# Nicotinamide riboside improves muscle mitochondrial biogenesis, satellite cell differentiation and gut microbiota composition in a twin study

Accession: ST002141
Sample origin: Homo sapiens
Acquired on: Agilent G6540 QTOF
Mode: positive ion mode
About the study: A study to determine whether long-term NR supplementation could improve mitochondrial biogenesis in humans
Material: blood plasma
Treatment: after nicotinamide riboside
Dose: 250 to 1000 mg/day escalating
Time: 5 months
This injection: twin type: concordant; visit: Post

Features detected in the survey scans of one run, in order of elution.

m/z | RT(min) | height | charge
308.290 | 7.44 | 3.9e2 | -
527.158 | 7.45 | 6.0e2 | -
336.326 | 7.46 | 6.7e2 | -
428.339 | 7.46 | 6.3e2 | -
59.060 | 7.46 | 3.9e2 | -
279.158 | 7.47 | 7.6e2 | -
565.569 | 7.47 | 5.5e2 | -
237.233 | 7.47 | 5.0e2 | -
540.450 | 7.47 | 4.9e2 | -
124.039 | 7.47 | 4.0e2 | -
111.057 | 7.48 | 3.7e2 | -
378.323 | 7.49 | 5.3e2 | -
203.063 | 7.49 | 5.3e2 | -
600.467 | 7.51 | 6.3e2 | -
208.132 | 7.51 | 5.9e2 | -
199.132 | 7.52 | 9.8e2 | -
243.289 | 7.52 | 5.6e2 | -
114.054 | 7.52 | 5.4e2 | -
226.160 | 7.53 | 6.8e2 | -
312.363 | 7.53 | 5.6e2 | -
181.988 | 7.54 | 4.2e2 | -
140.961 | 7.55 | 4.4e2 | -
355.012 | 7.56 | 9.9e2 | -
123.085 | 7.56 | 9.3e2 | -
227.175 | 7.56 | 7.2e2 | -
336.318 | 7.56 | 6.3e2 | -
538.539 | 7.56 | 3.7e2 | -
130.159 | 7.57 | 2.1e3 | -
437.345 | 7.57 | 4.5e2 | -
279.161 | 7.57 | 3.9e2 | -
123.055 | 7.58 | 5.0e2 | -
527.434 | 7.58 | 4.4e2 | -
255.937 | 7.58 | 3.8e2 | -
152.037 | 7.59 | 1.2e3 | -
239.015 | 7.59 | 9.8e2 | -
199.130 | 7.59 | 7.8e2 | -
197.990 | 7.59 | 6.4e2 | -
90.935 | 7.59 | 6.3e2 | -
240.018 | 7.59 | 4.6e2 | -
307.003 | 7.59 | 4.5e2 | -
615.487 | 7.59 | 4.2e2 | -
322.287 | 7.59 | 3.7e2 | -
112.006 | 7.60 | 7.0e2 | -
540.447 | 7.60 | 6.0e2 | -
111.010 | 7.60 | 5.0e2 | -
223.990 | 7.61 | 9.4e2 | -
153.033 | 7.61 | 9.3e2 | -
285.969 | 7.61 | 6.2e2 | -
439.380 | 7.61 | 5.9e2 | -
312.325 | 7.61 | 5.4e2 | -
289.292 | 7.61 | 4.9e2 | -
110.009 | 7.62 | 1.9e3 | -
350.017 | 7.62 | 8.5e2 | -
157.169 | 7.62 | 6.1e2 | -
658.510 | 7.63 | 6.5e2 | -
483.408 | 7.63 | 5.0e2 | -
203.064 | 7.63 | 4.6e2 | -
628.500 | 7.63 | 3.7e2 | -
227.177 | 7.65 | 5.0e2 | -
114.092 | 7.65 | 3.9e2 | -
182.985 | 7.66 | 1.1e3 | -
208.134 | 7.67 | 6.4e2 | -
325.201 | 7.67 | 5.4e2 | -
225.130 | 7.67 | 5.0e2 | -
384.404 | 7.67 | 5.0e2 | -
371.000 | 7.68 | 1.0e3 | -
347.014 | 7.68 | 4.7e2 | -
351.015 | 7.69 | 1.5e3 | -
229.197 | 7.71 | 5.1e2 | -
282.280 | 7.71 | 4.3e2 | -
111.055 | 7.73 | 6.1e2 | -
279.159 | 7.73 | 5.6e2 | -
139.050 | 7.74 | 5.0e2 | -
340.348 | 7.74 | 4.3e2 | -
150.127 | 7.74 | 3.7e2 | -
212.144 | 7.75 | 8.1e2 | -
237.233 | 7.75 | 6.0e2 | -
155.117 | 7.75 | 4.3e2 | -
149.023 | 7.76 | 6.7e2 | -
565.567 | 7.76 | 4.7e2 | -
644.496 | 7.76 | 4.0e2 | -
316.323 | 7.79 | 5.9e2 | -
172.956 | 7.79 | 5.6e2 | -
137.071 | 7.79 | 5.0e2 | -
162.127 | 7.80 | 4.2e2 | -
428.340 | 7.82 | 4.9e2 | -
239.150 | 7.82 | 4.7e2 | -
333.299 | 7.82 | 4.1e2 | -
325.202 | 7.82 | 3.7e2 | -
308.295 | 7.83 | 7.6e2 | -
311.312 | 7.83 | 6.0e2 | -
145.985 | 7.83 | 5.9e2 | -
419.314 | 7.83 | 3.9e2 | -
227.174 | 7.84 | 6.4e2 | -
393.291 | 7.85 | 6.0e2 | -
439.387 | 7.85 | 5.4e2 | -
708.508 | 7.86 | 6.6e2 | -
125.986 | 7.86 | 6.3e2 | -
336.318 | 7.86 | 4.9e2 | -
234.998 | 7.86 | 4.3e2 | -
